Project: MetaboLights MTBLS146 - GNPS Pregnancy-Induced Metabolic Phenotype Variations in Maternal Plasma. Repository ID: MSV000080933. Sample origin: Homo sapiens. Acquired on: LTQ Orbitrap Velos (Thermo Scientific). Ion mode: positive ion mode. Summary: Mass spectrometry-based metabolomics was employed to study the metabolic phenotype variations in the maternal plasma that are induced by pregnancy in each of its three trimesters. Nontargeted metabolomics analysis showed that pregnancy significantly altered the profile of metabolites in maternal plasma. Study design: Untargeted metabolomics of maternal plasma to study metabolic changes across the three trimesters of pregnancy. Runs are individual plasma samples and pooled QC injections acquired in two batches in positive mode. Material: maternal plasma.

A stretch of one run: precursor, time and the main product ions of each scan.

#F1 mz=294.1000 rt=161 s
masses <- c(160.107, 161.082, 132.113, 248.129, 247.133, 133.107)
heights <- c(100, 54, 17, 8, 8, 7)

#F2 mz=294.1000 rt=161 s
masses <- c(160.067, 161.035, 132.063, 248.076, 133.095, 247.076)
heights <- c(100, 66, 17, 11, 9, 6)

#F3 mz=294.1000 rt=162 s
masses <- c(160.094, 161.084, 132.124, 248.189, 133.107, 247.200)
heights <- c(100, 75, 18, 12, 9, 7)

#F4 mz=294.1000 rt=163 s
masses <- c(160.121, 161.087, 132.094, 248.179, 133.108, 247.170)
heights <- c(100, 65, 18, 10, 8, 6)

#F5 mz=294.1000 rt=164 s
masses <- c(160.099, 161.076, 132.111, 248.190, 133.103, 247.139)
heights <- c(100, 74, 18, 11, 10, 7)

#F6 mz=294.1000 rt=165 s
masses <- c(160.059, 161.060, 132.082, 248.095, 247.138, 133.081)
heights <- c(100, 55, 18, 9, 8, 7)

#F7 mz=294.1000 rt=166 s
masses <- c(160.081, 161.038, 132.082, 248.138, 133.101, 247.107)
heights <- c(100, 61, 18, 11, 8, 7)

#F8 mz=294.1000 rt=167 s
masses <- c(160.067, 161.054, 132.087, 248.156, 133.083, 247.123)
heights <- c(100, 76, 19, 11, 10, 6)

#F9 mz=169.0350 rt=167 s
masses <- c(141.028, 151.989, 127.035, 151.049, 126.085, 123.079, 142.029, 125.098, 137.073)
heights <- c(100, 36, 21, 12, 9, 7, 3, 3, 2)

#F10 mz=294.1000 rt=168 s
masses <- c(160.071, 161.069, 132.093, 248.147, 133.089, 247.127)
heights <- c(100, 73, 18, 12, 9, 6)

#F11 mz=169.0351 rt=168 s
masses <- c(141.075, 152.014, 127.043, 151.108, 126.095, 123.146, 142.000)
heights <- c(100, 36, 16, 11, 9, 4, 2)

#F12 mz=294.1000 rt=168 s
masses <- c(160.079, 161.094, 132.094, 248.132, 133.117, 247.150)
heights <- c(100, 81, 20, 13, 11, 6)

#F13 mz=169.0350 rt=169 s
masses <- c(140.999, 151.997, 127.049, 151.051, 126.013, 141.996, 123.158, 125.086)
heights <- c(100, 35, 15, 12, 8, 5, 4, 4)

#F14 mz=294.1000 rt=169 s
masses <- c(160.102, 161.047, 132.087, 248.151, 133.101, 247.132)
heights <- c(100, 72, 16, 12, 10, 7)

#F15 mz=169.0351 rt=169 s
masses <- c(141.076, 152.035, 127.080, 151.042, 126.062, 123.121, 142.007, 125.070, 109.094, 137.120)
heights <- c(100, 33, 18, 10, 9, 5, 3, 3, 3, 2)

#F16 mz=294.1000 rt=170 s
masses <- c(160.057, 161.036, 132.103, 248.105, 133.086, 247.147)
heights <- c(100, 71, 18, 11, 9, 6)

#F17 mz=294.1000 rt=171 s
masses <- c(160.072, 161.060, 132.111, 248.174, 247.137, 133.133)
heights <- c(100, 46, 18, 8, 7, 6)

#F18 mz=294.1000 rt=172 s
masses <- c(160.087, 161.047, 132.056, 248.121, 133.047, 247.097)
heights <- c(100, 76, 18, 12, 9, 7)

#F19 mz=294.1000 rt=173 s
masses <- c(160.077, 161.055, 132.096, 248.170, 133.111, 247.112)
heights <- c(100, 72, 18, 12, 9, 7)

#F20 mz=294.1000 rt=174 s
masses <- c(160.065, 161.062, 132.115, 248.132, 133.081, 247.127)
heights <- c(100, 70, 17, 11, 9, 7)

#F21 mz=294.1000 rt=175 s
masses <- c(160.085, 161.055, 132.100, 248.145, 247.150, 133.064)
heights <- c(100, 55, 18, 8, 8, 7)

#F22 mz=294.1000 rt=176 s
masses <- c(160.132, 161.113, 132.123, 248.167, 133.116, 247.196)
heights <- c(100, 78, 18, 11, 9, 6)

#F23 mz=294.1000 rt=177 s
masses <- c(160.082, 161.062, 132.097, 248.169, 133.113, 247.196)
heights <- c(100, 74, 18, 11, 9, 6)

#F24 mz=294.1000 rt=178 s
masses <- c(160.092, 161.053, 132.101, 133.108, 248.123, 247.123)
heights <- c(100, 60, 16, 8, 8, 7)

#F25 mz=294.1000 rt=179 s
masses <- c(160.083, 161.053, 132.082, 247.128, 248.115, 133.079)
heights <- c(100, 44, 18, 8, 8, 6)

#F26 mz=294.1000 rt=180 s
masses <- c(160.092, 161.054, 132.086, 248.124, 133.098, 247.143)
heights <- c(100, 77, 18, 11, 11, 5)

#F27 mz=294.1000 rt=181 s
masses <- c(160.083, 161.073, 132.093, 248.176, 133.128, 247.164)
heights <- c(100, 71, 18, 12, 10, 7)

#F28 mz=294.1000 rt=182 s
masses <- c(160.067, 161.067, 132.120, 248.157, 247.176, 133.100)
heights <- c(100, 52, 18, 9, 8, 6)

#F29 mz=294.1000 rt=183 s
masses <- c(160.057, 161.023, 132.055, 248.108, 133.076, 247.112)
heights <- c(100, 70, 19, 12, 8, 7)

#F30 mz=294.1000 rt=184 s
masses <- c(160.088, 161.076, 132.099, 248.157, 133.116, 247.153)
heights <- c(100, 71, 17, 11, 9, 7)

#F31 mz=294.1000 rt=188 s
masses <- c(160.106, 161.058, 132.104, 248.153, 133.107, 247.150)
heights <- c(100, 64, 16, 11, 8, 6)

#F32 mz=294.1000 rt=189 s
masses <- c(160.065, 161.074, 132.095, 248.143, 133.091, 247.138)
heights <- c(100, 63, 17, 12, 10, 8)

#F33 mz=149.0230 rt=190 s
masses <- c(121.026, 131.053, 102.096, 107.072, 120.117, 93.093, 117.016, 103.116, 132.130, 119.086)
heights <- c(100, 29, 12, 11, 10, 9, 8, 4, 3, 2)

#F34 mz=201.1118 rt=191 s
masses <- c(183.073, 129.058, 111.095, 147.060, 173.180, 155.095)
heights <- c(100, 96, 29, 7, 3, 3)

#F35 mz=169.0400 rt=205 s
masses <- c(141.060, 152.056, 126.007, 142.062, 151.078, 127.067)
heights <- c(100, 36, 10, 4, 3, 3)

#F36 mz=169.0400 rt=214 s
masses <- c(141.014, 151.975, 127.130, 151.081, 126.070, 123.089, 142.032, 109.066, 125.088)
heights <- c(100, 31, 13, 10, 10, 4, 4, 2, 2)

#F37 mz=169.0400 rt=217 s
masses <- c(141.040, 151.989, 127.089, 151.079, 126.034, 123.129, 125.086, 137.031, 109.109, 142.042, 133.067)
heights <- c(100, 33, 26, 21, 7, 7, 5, 5, 4, 3, 2)

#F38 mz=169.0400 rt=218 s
masses <- c(141.041, 152.001, 127.037, 151.059, 123.070, 126.102, 137.040, 125.072, 142.050, 133.117, 111.111, 99.121, 150.079)
heights <- c(100, 36, 33, 27, 10, 9, 7, 7, 4, 3, 3, 3, 2)

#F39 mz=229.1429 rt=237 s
masses <- c(211.149, 147.086, 129.103, 142.128, 193.141, 111.108, 141.130)
heights <- c(100, 43, 36, 12, 11, 6, 5)

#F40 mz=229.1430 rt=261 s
masses <- c(211.172, 147.070, 129.104, 193.143, 142.140, 111.095, 141.173, 101.126)
heights <- c(100, 43, 34, 11, 10, 7, 4, 2)
